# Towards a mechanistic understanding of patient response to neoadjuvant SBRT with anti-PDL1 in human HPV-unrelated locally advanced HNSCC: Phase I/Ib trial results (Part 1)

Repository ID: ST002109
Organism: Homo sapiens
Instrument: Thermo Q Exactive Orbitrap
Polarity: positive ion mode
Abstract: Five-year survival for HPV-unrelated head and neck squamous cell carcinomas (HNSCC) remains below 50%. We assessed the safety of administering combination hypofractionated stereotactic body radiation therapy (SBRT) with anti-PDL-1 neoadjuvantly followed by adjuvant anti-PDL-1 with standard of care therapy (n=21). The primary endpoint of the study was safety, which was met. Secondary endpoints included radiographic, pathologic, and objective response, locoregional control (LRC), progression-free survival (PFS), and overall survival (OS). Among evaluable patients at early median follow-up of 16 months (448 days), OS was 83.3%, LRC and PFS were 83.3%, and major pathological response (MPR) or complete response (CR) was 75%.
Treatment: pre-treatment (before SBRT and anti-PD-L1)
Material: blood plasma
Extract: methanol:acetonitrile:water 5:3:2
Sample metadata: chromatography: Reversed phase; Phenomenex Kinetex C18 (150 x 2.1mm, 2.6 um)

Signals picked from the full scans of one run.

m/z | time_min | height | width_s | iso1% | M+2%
389.111 | 1.85 | 1.3e5 | 5 | - | -
302.019 | 1.85 | 1.3e5 | 5 | - | -
86.061 | 1.85 | 9.1e4 | 8 | - | -
136.076 | 1.85 | 8.7e4 | 4 | - | -
119.090 | 1.85 | 8.7e4 | 5 | - | -
378.240 | 1.85 | 8.0e4 | 2 | - | -
657.226 | 1.85 | 7.9e4 | 6 | - | -
99.045 | 1.85 | 6.5e4 | 8 | - | -
121.101 | 1.85 | 5.2e4 | 8 | - | -
81.071 | 1.86 | 1.4e5 | 3 | - | -
206.081 | 1.86 | 8.9e4 | 2 | - | -
300.217 | 1.86 | 8.8e4 | 3 | - | -
255.232 | 1.86 | 8.6e4 | 8 | - | -
337.061 | 1.86 | 8.4e4 | 4 | - | -
69.046 | 1.87 | 1.3e5 | 9 | - | -
131.534 | 1.87 | 1.2e5 | 6 | - | -
199.180 | 1.87 | 8.4e4 | 7 | - | -
198.149 | 1.87 | 7.7e4 | 2 | - | -
229.143 | 1.87 | 7.6e4 | 3 | - | -
186.222 | 1.87 | 6.8e4 | 2 | - | -
380.256 | 1.87 | 5.8e4 | 6 | - | -
127.075 | 1.87 | 5.2e4 | 7 | - | -
186.076 | 1.87 | 4.9e4 | 7 | - | -
196.154 | 1.87 | 4.7e4 | 3 | - | -
125.082 | 1.87 | 4.1e4 | 8 | - | -
312.217 | 1.87 | 3.0e5 | 2 | - | -
628.194 | 1.87 | 2.7e5 | 8 | - | -
568.339 | 1.87 | 2.2e5 | 7 | 36 | -
190.071 | 1.87 | 2.1e5 | 12 | - | -
124.087 | 1.87 | 1.8e5 | 3 | - | -
165.091 | 1.87 | 1.7e5 | 3 | - | -
555.176 | 1.87 | 1.6e5 | 7 | - | -
127.112 | 1.87 | 1.4e5 | 5 | - | -
560.306 | 1.87 | 1.3e5 | 2 | - | -
508.188 | 1.87 | 1.2e5 | 5 | - | -
102.536 | 1.87 | 1.1e5 | 6 | - | -
264.180 | 1.87 | 1.1e5 | 3 | - | -
332.206 | 1.87 | 9.7e4 | 8 | - | -
167.107 | 1.87 | 9.7e4 | 5 | - | -
519.138 | 1.87 | 9.6e4 | 9 | - | -
115.039 | 1.87 | 9.5e4 | 10 | - | -
128.107 | 1.87 | 9.5e4 | 6 | - | -
90.092 | 1.87 | 9.3e4 | 8 | - | -
143.081 | 1.87 | 9.1e4 | 7 | - | -
135.117 | 1.87 | 8.3e4 | 6 | - | -
240.180 | 1.87 | 8.0e4 | 7 | - | -
330.227 | 1.87 | 7.9e4 | 8 | - | -
537.149 | 1.87 | 7.9e4 | 8 | - | -
73.533 | 1.87 | 7.8e4 | 6 | - | -
154.086 | 1.87 | 7.6e4 | 8 | - | -
181.072 | 1.87 | 7.3e4 | 4 | - | -
137.096 | 1.87 | 7.3e4 | 3 | - | -
144.102 | 1.87 | 7.1e4 | 9 | - | -
211.133 | 1.87 | 6.9e4 | 5 | - | -
130.159 | 1.87 | 6.6e4 | 9 | - | -
111.056 | 1.87 | 6.3e4 | 7 | - | -
227.175 | 1.87 | 6.2e4 | 2 | - | -
201.112 | 1.87 | 5.6e4 | 2 | - | -
233.138 | 1.87 | 5.4e4 | 5 | - | -
140.071 | 1.87 | 5.4e4 | 8 | - | -
70.066 | 1.87 | 5.3e4 | 3 | - | -
154.123 | 1.87 | 5.3e4 | 3 | - | -
100.113 | 1.87 | 5.0e4 | 1 | - | -
334.186 | 1.87 | 4.8e4 | 2 | - | -
557.173 | 1.87 | 4.6e4 | 4 | - | -
112.051 | 1.87 | 4.6e4 | 7 | - | -
204.087 | 1.87 | 4.3e4 | 5 | - | -
205.086 | 1.87 | 4.1e4 | 7 | - | -
235.133 | 1.87 | 3.8e4 | 3 | - | -
139.988 | 1.87 | 3.5e4 | 2 | - | -
102.067 | 1.88 | 2.7e5 | 13 | - | -
582.207 | 1.88 | 2.0e5 | 8 | 51 | 30
656.225 | 1.88 | 1.3e5 | 7 | - | -
83.082 | 1.88 | 1.1e5 | 2 | - | -
302.232 | 1.88 | 1.1e5 | 3 | - | -
199.169 | 1.88 | 1.0e5 | 5 | - | -
103.051 | 1.88 | 9.1e4 | 10 | - | -
82.066 | 1.88 | 7.7e4 | 11 | - | -
149.045 | 1.88 | 7.7e4 | 3 | - | -
362.217 | 1.88 | 7.5e4 | 3 | - | -
216.159 | 1.88 | 6.0e4 | 2 | - | -
111.520 | 1.88 | 5.7e4 | 4 | - | -
142.123 | 1.88 | 5.3e4 | 5 | - | -
151.061 | 1.88 | 5.2e4 | 8 | - | -
223.169 | 1.88 | 5.0e4 | 9 | - | -
149.071 | 1.88 | 4.7e4 | 8 | - | -
299.061 | 1.88 | 4.6e4 | 6 | - | -
356.069 | 1.88 | 4.4e4 | 2 | - | -
100.051 | 1.88 | 4.3e4 | 3 | - | -
168.077 | 1.88 | 4.2e4 | 5 | - | -
167.056 | 1.88 | 3.9e4 | 3 | - | -
703.213 | 1.88 | 3.7e4 | 2 | - | -
145.122 | 1.88 | 5.6e4 | 3 | - | -
465.128 | 1.88 | 4.9e4 | 7 | - | -
271.238 | 1.88 | 3.9e4 | 2 | - | -
176.071 | 1.89 | 1.9e5 | 3 | - | -
358.258 | 1.89 | 9.4e4 | 3 | - | -
100.040 | 1.89 | 5.2e4 | 9 | - | -
73.048 | 1.89 | 5.1e4 | 6 | - | -
83.040 | 1.89 | 1.2e5 | 7 | - | -
309.227 | 1.89 | 6.5e4 | 3 | - | -
163.133 | 1.90 | 2.9e5 | 4 | 12 | -
146.060 | 1.90 | 1.5e5 | 7 | - | -
130.065 | 1.90 | 1.2e5 | 4 | - | -
338.232 | 1.90 | 1.0e5 | 3 | - | -
107.071 | 1.90 | 8.7e4 | 4 | - | -
89.060 | 1.90 | 8.0e4 | 6 | - | -
185.115 | 1.90 | 7.2e4 | 4 | - | -
139.112 | 1.90 | 6.6e4 | 5 | - | -
223.096 | 1.90 | 3.7e4 | 2 | - | -
585.270 | 1.91 | 2.2e5 | 2 | 31 | -
212.164 | 1.91 | 7.0e4 | 3 | - | -
212.201 | 1.91 | 6.4e4 | 4 | - | -
179.107 | 1.91 | 4.2e4 | 4 | - | -
230.175 | 1.91 | 5.7e4 | 3 | - | -
168.065 | 1.91 | 3.8e4 | 8 | - | -
200.201 | 1.91 | 3.4e4 | 2 | - | -
98.985 | 1.92 | 1.5e5 | 9 | - | -
115.076 | 1.92 | 3.9e4 | 3 | - | -
155.047 | 1.92 | 1.4e5 | 2 | - | -
360.274 | 1.92 | 9.8e4 | 3 | - | -
149.060 | 1.92 | 7.0e4 | 4 | - | -
211.169 | 1.92 | 6.8e4 | 5 | - | -
111.081 | 1.92 | 6.1e4 | 8 | - | -
129.127 | 1.92 | 5.8e4 | 4 | - | -
322.077 | 1.92 | 5.1e4 | 8 | - | -
430.316 | 1.92 | 5.1e4 | 2 | - | -
281.138 | 1.92 | 4.7e4 | 3 | - | -
105.091 | 1.92 | 3.8e4 | 7 | - | -
195.101 | 1.92 | 3.6e4 | 5 | - | -
447.116 | 1.92 | 3.0e4 | 3 | - | -
510.355 | 1.93 | 1.6e5 | 7 | 26 | -
140.011 | 1.93 | 1.4e5 | 5 | - | -
116.053 | 1.93 | 7.5e4 | 10 | - | -
508.376 | 1.93 | 6.6e4 | 9 | - | -
181.122 | 1.93 | 6.2e4 | 8 | - | -
746.566 | 1.93 | 5.0e4 | 6 | - | -
143.107 | 1.93 | 4.8e4 | 3 | - | -
256.263 | 1.93 | 4.5e4 | 7 | - | -
127.016 | 1.93 | 4.3e4 | 3 | - | -
281.247 | 1.93 | 4.2e4 | 8 | - | -
356.070 | 1.93 | 4.1e4 | 4 | - | -
391.284 | 1.93 | 3.6e4 | 7 | - | -
107.086 | 1.93 | 3.1e4 | 6 | - | -
111.117 | 1.93 | 3.1e4 | 3 | - | -
87.092 | 1.93 | 3.0e4 | 5 | - | -
225.185 | 1.93 | 3.0e4 | 6 | - | -
112.076 | 1.93 | 2.8e4 | 3 | - | -
675.543 | 1.93 | 2.9e5 | 8 | 42 | -
780.551 | 1.93 | 2.1e5 | 11 | - | -
811.666 | 1.93 | 1.5e5 | 7 | 53 | -
759.634 | 1.93 | 1.3e5 | 10 | - | -
480.344 | 1.93 | 1.2e5 | 6 | - | -
495.327 | 1.93 | 1.2e5 | 7 | - | -
82.638 | 1.93 | 1.2e5 | 2 | - | -
83.487 | 1.93 | 1.1e5 | 2 | - | -
436.072 | 1.93 | 9.4e4 | 2 | - | -
300.199 | 1.93 | 8.9e4 | 1 | - | -
790.558 | 1.93 | 8.1e4 | 5 | - | -
792.589 | 1.93 | 7.7e4 | 6 | - | -
744.553 | 1.93 | 7.4e4 | 7 | - | -
153.127 | 1.93 | 7.0e4 | 8 | - | -
478.292 | 1.93 | 6.8e4 | 4 | - | -
297.242 | 1.93 | 6.5e4 | 8 | - | -
570.355 | 1.93 | 6.5e4 | 10 | - | -
307.201 | 1.93 | 6.1e4 | 2 | - | -
357.278 | 1.93 | 5.9e4 | 3 | - | -
550.386 | 1.93 | 5.7e4 | 6 | - | -
229.143 | 1.93 | 5.4e4 | 4 | - | -
468.308 | 1.93 | 5.4e4 | 4 | - | -
329.270 | 1.93 | 5.3e4 | 6 | - | -
361.201 | 1.93 | 5.1e4 | 3 | - | -
88.113 | 1.93 | 5.0e4 | 9 | - | -
267.185 | 1.93 | 4.4e4 | 4 | - | -
731.601 | 1.93 | 4.4e4 | 8 | - | -
520.139 | 1.93 | 4.4e4 | 8 | - | -
790.620 | 1.93 | 4.3e4 | 7 | - | -
98.061 | 1.93 | 4.1e4 | 3 | - | -
142.086 | 1.93 | 3.8e4 | 5 | - | -
769.556 | 1.93 | 3.7e4 | 5 | - | -
158.081 | 1.93 | 3.6e4 | 2 | - | -
194.525 | 1.93 | 3.6e4 | 8 | - | -
191.107 | 1.93 | 3.1e4 | 2 | - | -
729.589 | 1.94 | 2.5e5 | 7 | - | -
785.648 | 1.94 | 2.1e5 | 6 | 51 | -
813.683 | 1.94 | 1.8e5 | 7 | 51 | 21
340.248 | 1.94 | 1.8e5 | 2 | 33 | -
482.360 | 1.94 | 1.4e5 | 9 | - | -
83.081 | 1.94 | 1.2e5 | 4 | - | -
125.000 | 1.94 | 1.2e5 | 7 | - | -
800.614 | 1.94 | 1.2e5 | 6 | 55 | -
226.216 | 1.94 | 1.1e5 | 4 | - | -
342.278 | 1.94 | 9.1e4 | 3 | - | -
283.263 | 1.94 | 8.9e4 | 11 | - | -
216.196 | 1.94 | 6.8e4 | 2 | - | -
171.138 | 1.94 | 6.6e4 | 11 | - | -
123.117 | 1.94 | 6.5e4 | 8 | - | -
200.164 | 1.94 | 6.3e4 | 2 | - | -
773.587 | 1.94 | 5.9e4 | 6 | - | -
269.201 | 1.94 | 5.4e4 | 3 | - | -
382.271 | 1.94 | 5.3e4 | 4 | - | -
245.194 | 1.94 | 5.1e4 | 3 | - | -
154.123 | 1.94 | 4.9e4 | 1 | - | -
299.258 | 1.94 | 4.7e4 | 9 | - | -
255.159 | 1.94 | 4.5e4 | 5 | - | -
133.086 | 1.94 | 4.4e4 | 2 | - | -
83.045 | 1.94 | 4.2e4 | 4 | - | -
199.133 | 1.94 | 4.0e4 | 3 | - | -
94.066 | 1.94 | 3.8e4 | 6 | - | -
114.063 | 1.94 | 3.8e4 | 5 | - | -
691.565 | 1.94 | 3.5e4 | 4 | - | -
727.572 | 1.94 | 3.4e4 | 8 | - | -
740.521 | 1.94 | 3.3e4 | 10 | - | -
117.070 | 1.94 | 3.3e4 | 3 | - | -
130.123 | 1.94 | 3.3e4 | 4 | - | -
87.045 | 1.94 | 3.3e4 | 6 | - | -
414.300 | 1.94 | 3.2e4 | 3 | - | -
241.074 | 1.94 | 2.8e4 | 5 | - | -
768.552 | 1.95 | 5.4e4 | 7 | - | -
120.081 | 1.95 | 3.1e4 | 7 | - | -
187.130 | 1.95 | 3.0e4 | 4 | - | -
251.128 | 1.95 | 2.7e4 | 3 | - | -
689.558 | 1.96 | 2.0e5 | 8 | 49 | -
542.323 | 1.96 | 1.5e5 | 4 | 36 | -
456.331 | 1.96 | 1.5e5 | 3 | 25 | -
347.221 | 1.96 | 1.5e5 | 2 | - | -
366.264 | 1.96 | 7.5e4 | 3 | - | -
558.290 | 1.96 | 7.5e4 | 3 | - | -
330.263 | 1.96 | 7.3e4 | 3 | - | -
832.583 | 1.96 | 6.6e4 | 8 | 55 | -
730.536 | 1.96 | 5.7e4 | 5 | - | -
193.122 | 1.96 | 5.2e4 | 7 | - | -
770.565 | 1.96 | 5.2e4 | 7 | - | -
369.351 | 1.96 | 4.9e4 | 7 | - | -
516.317 | 1.96 | 4.9e4 | 3 | - | -
799.667 | 1.96 | 4.8e4 | 8 | - | -
144.138 | 1.96 | 4.2e4 | 7 | - | -
745.555 | 1.96 | 3.7e4 | 5 | - | -
245.211 | 1.96 | 3.2e4 | 3 | - | -
100.051 | 1.96 | 3.1e4 | 4 | - | -
343.787 | 1.96 | 2.5e5 | 7 | - | -
386.290 | 1.96 | 1.1e5 | 2 | 30 | -
736.574 | 1.96 | 1.1e5 | 6 | - | -
772.584 | 1.96 | 9.3e4 | 10 | - | -
257.226 | 1.96 | 7.9e4 | 2 | - | -
725.556 | 1.96 | 6.8e4 | 8 | - | -
835.602 | 1.96 | 6.7e4 | 5 | - | -
315.264 | 1.96 | 5.9e4 | 2 | - | -
136.076 | 1.96 | 4.7e4 | 3 | - | -
476.276 | 1.96 | 2.8e4 | 2 | - | -
302.214 | 1.97 | 2.1e5 | 2 | 21 | -
757.556 | 1.97 | 1.7e5 | 7 | - | -
81.045 | 1.97 | 1.7e5 | 12 | - | -
526.377 | 1.97 | 1.6e5 | 9 | - | -
240.232 | 1.97 | 1.6e5 | 4 | - | -
766.573 | 1.97 | 1.5e5 | 10 | - | -
730.593 | 1.97 | 1.2e5 | 8 | - | -
255.206 | 1.97 | 1.1e5 | 3 | - | -
781.554 | 1.97 | 1.0e5 | 11 | - | -
796.582 | 1.97 | 8.6e4 | 6 | - | -
804.550 | 1.97 | 7.5e4 | 6 | - | -
566.321 | 1.97 | 7.3e4 | 7 | - | -
301.285 | 1.97 | 7.1e4 | 2 | - | -
480.308 | 1.97 | 6.6e4 | 5 | - | -
287.237 | 1.97 | 6.6e4 | 2 | - | -
197.153 | 1.97 | 6.0e4 | 8 | - | -
356.293 | 1.97 | 5.5e4 | 6 | - | -
87.081 | 1.97 | 5.4e4 | 8 | - | -
207.138 | 1.97 | 5.2e4 | 3 | - | -
742.572 | 1.97 | 5.0e4 | 9 | 47 | -
111.092 | 1.97 | 4.6e4 | 9 | - | -
432.310 | 1.97 | 4.2e4 | 3 | - | -
141.127 | 1.97 | 3.9e4 | 5 | - | -
81.071 | 1.97 | 3.9e4 | 4 | - | -
215.164 | 1.97 | 3.8e4 | 3 | - | -
754.536 | 1.97 | 3.6e4 | 7 | - | -
111.044 | 1.97 | 3.4e4 | 2 | - | -
717.589 | 1.97 | 3.1e4 | 2 | - | -
81.018 | 1.97 | 3.1e4 | 3 | - | -
149.132 | 1.97 | 2.7e4 | 3 | - | -
318.300 | 1.97 | 2.5e4 | 3 | - | -
105.043 | 1.97 | 1.4e5 | 7 | - | -
151.112 | 1.97 | 1.2e5 | 5 | - | -
508.340 | 1.97 | 7.2e4 | 8 | - | -
227.200 | 1.97 | 6.7e4 | 4 | - | -
787.663 | 1.97 | 5.8e4 | 8 | - | -
795.607 | 1.97 | 4.7e4 | 10 | - | -
232.191 | 1.97 | 4.0e4 | 2 | - | -
225.148 | 1.97 | 3.8e4 | 5 | - | -
677.551 | 1.97 | 2.7e4 | 4 | - | -
133.101 | 1.98 | 7.4e4 | 4 | - | -
707.540 | 1.98 | 5.9e4 | 5 | - | -
272.258 | 1.98 | 4.4e4 | 3 | - | -
290.269 | 1.98 | 4.4e4 | 2 | - | -
243.159 | 1.98 | 4.3e4 | 4 | - | -
478.331 | 1.98 | 3.6e4 | 6 | - | -
724.525 | 1.98 | 2.8e4 | 7 | - | -
214.180 | 1.99 | 1.1e5 | 3 | - | -
227.164 | 1.99 | 9.9e4 | 4 | - | -
458.347 | 1.99 | 6.8e4 | 2 | - | -
235.133 | 1.99 | 3.6e4 | 4 | - | -
86.061 | 1.99 | 3.3e4 | 5 | - | -
124.076 | 1.99 | 2.5e4 | 5 | - | -
368.279 | 1.99 | 2.7e5 | 2 | 22 | -
502.292 | 1.99 | 1.8e5 | 6 | 30 | -
83.082 | 1.99 | 9.7e4 | 5 | - | -
85.068 | 1.99 | 8.6e4 | 2 | - | -
209.153 | 1.99 | 5.9e4 | 9 | - | -
203.091 | 1.99 | 5.9e4 | 2 | - | -
342.779 | 1.99 | 5.1e4 | 8 | - | -
352.792 | 1.99 | 4.9e4 | 7 | - | -
313.237 | 1.99 | 4.5e4 | 6 | - | -
392.279 | 1.99 | 3.4e4 | 2 | - | -
183.149 | 1.99 | 3.4e4 | 3 | - | -
157.049 | 1.99 | 2.8e4 | 1 | - | -
132.056 | 1.99 | 2.6e4 | 3 | - | -
534.296 | 1.99 | 2.4e4 | 3 | - | -
122.060 | 1.99 | 2.3e4 | 2 | - | -
185.153 | 1.99 | 2.2e4 | 3 | - | -
165.091 | 1.99 | 2.2e4 | 2 | - | -
412.305 | 1.99 | 2.1e4 | 1 | - | -
158.081 | 1.99 | 1.9e4 | 5 | - | -
356.279 | 2.00 | 1.7e5 | 2 | 18 | -
322.186 | 2.00 | 1.2e5 | 2 | - | -
277.128 | 2.00 | 1.0e5 | 2 | - | -
95.061 | 2.00 | 8.6e4 | 10 | - | -
83.081 | 2.00 | 8.1e4 | 2 | - | -
89.069 | 2.00 | 6.1e4 | 7 | - | -
155.143 | 2.00 | 4.8e4 | 7 | - | -
388.305 | 2.00 | 4.5e4 | 2 | - | -
99.081 | 2.00 | 4.3e4 | 3 | - | -
174.012 | 2.00 | 3.1e4 | 7 | - | -
134.045 | 2.00 | 2.9e4 | 3 | - | -
242.284 | 2.00 | 2.8e4 | 1 | - | -
173.078 | 2.00 | 2.0e4 | 6 | - | -
230.248 | 2.01 | 2.8e5 | 3 | 13 | -
212.020 | 2.01 | 1.5e5 | 2 | - | -
254.247 | 2.01 | 1.5e5 | 2 | - | -
331.247 | 2.01 | 1.1e5 | 2 | 28 | -
163.112 | 2.01 | 1.0e5 | 2 | - | -
146.117 | 2.01 | 8.7e4 | 6 | - | -
295.226 | 2.01 | 7.7e4 | 4 | - | -
706.537 | 2.01 | 7.7e4 | 11 | - | -
197.165 | 2.01 | 4.9e4 | 6 | - | -
122.097 | 2.01 | 4.4e4 | 10 | - | -
483.363 | 2.01 | 4.4e4 | 8 | - | -
805.553 | 2.01 | 4.4e4 | 9 | - | -
423.288 | 2.01 | 4.0e4 | 3 | - | -
336.278 | 2.01 | 3.9e4 | 4 | - | -
181.159 | 2.01 | 2.5e4 | 2 | - | -
764.521 | 2.01 | 2.4e4 | 6 | - | -
136.022 | 2.01 | 2.4e4 | 5 | - | -
223.096 | 2.01 | 2.2e4 | 4 | - | -
163.075 | 2.02 | 6.3e4 | 3 | - | -
83.486 | 2.03 | 8.3e4 | 4 | - | -
82.639 | 2.03 | 8.0e4 | 3 | - | -
239.127 | 2.03 | 2.7e4 | 2 | - | -
771.570 | 2.03 | 2.4e4 | 2 | - | -
794.567 | 2.03 | 2.2e4 | 4 | 72 | -
215.164 | 2.03 | 1.8e4 | 4 | - | -
146.980 | 2.04 | 2.5e5 | 1 | - | -
526.292 | 2.04 | 1.7e5 | 4 | 41 | -
352.291 | 2.04 | 1.2e5 | 2 | - | -
146.117 | 2.04 | 1.0e5 | 3 | - | -
767.576 | 2.04 | 8.2e4 | 10 | - | -
85.068 | 2.04 | 6.9e4 | 4 | - | -
330.246 | 2.04 | 6.8e4 | 2 | - | -
233.110 | 2.04 | 6.3e4 | 2 | - | -
797.586 | 2.04 | 4.6e4 | 2 | - | -
793.592 | 2.04 | 4.6e4 | 7 | - | -
394.295 | 2.04 | 4.5e4 | 3 | - | -
94.066 | 2.04 | 3.6e4 | 1 | - | -
322.258 | 2.04 | 3.3e4 | 4 | - | -
246.152 | 2.04 | 3.3e4 | 2 | - | -
175.148 | 2.04 | 3.2e4 | 2 | - | -
221.153 | 2.04 | 3.0e4 | 3 | - | -
414.321 | 2.04 | 2.9e4 | 2 | - | -
796.523 | 2.04 | 2.7e4 | 6 | - | -
132.531 | 2.04 | 2.7e4 | 5 | - | -
136.076 | 2.04 | 2.5e4 | 3 | - | -
737.578 | 2.04 | 2.5e4 | 3 | - | -
741.525 | 2.04 | 2.3e4 | 2 | - | -
214.253 | 2.04 | 2.2e4 | 2 | - | -
750.541 | 2.04 | 2.2e4 | 3 | - | -
818.600 | 2.04 | 2.2e4 | 5 | - | -
111.044 | 2.04 | 1.7e4 | 4 | - | -
828.548 | 2.04 | 1.6e4 | 5 | - | -
112.040 | 2.04 | 1.5e4 | 2 | - | -
767.542 | 2.04 | 1.3e4 | 2 | - | -
768.588 | 2.04 | 1.7e5 | 3 | 60 | -
224.062 | 2.04 | 1.7e5 | 2 | - | -
834.599 | 2.04 | 1.1e5 | 9 | - | -
191.164 | 2.04 | 1.0e5 | 2 | - | -
794.604 | 2.04 | 9.7e4 | 2 | - | -
482.324 | 2.04 | 9.3e4 | 4 | 32 | -
268.263 | 2.04 | 8.1e4 | 4 | - | -
454.292 | 2.04 | 8.0e4 | 3 | 31 | -
273.253 | 2.04 | 7.7e4 | 2 | - | -
812.611 | 2.04 | 7.5e4 | 4 | - | -
213.146 | 2.04 | 6.2e4 | 2 | - | -
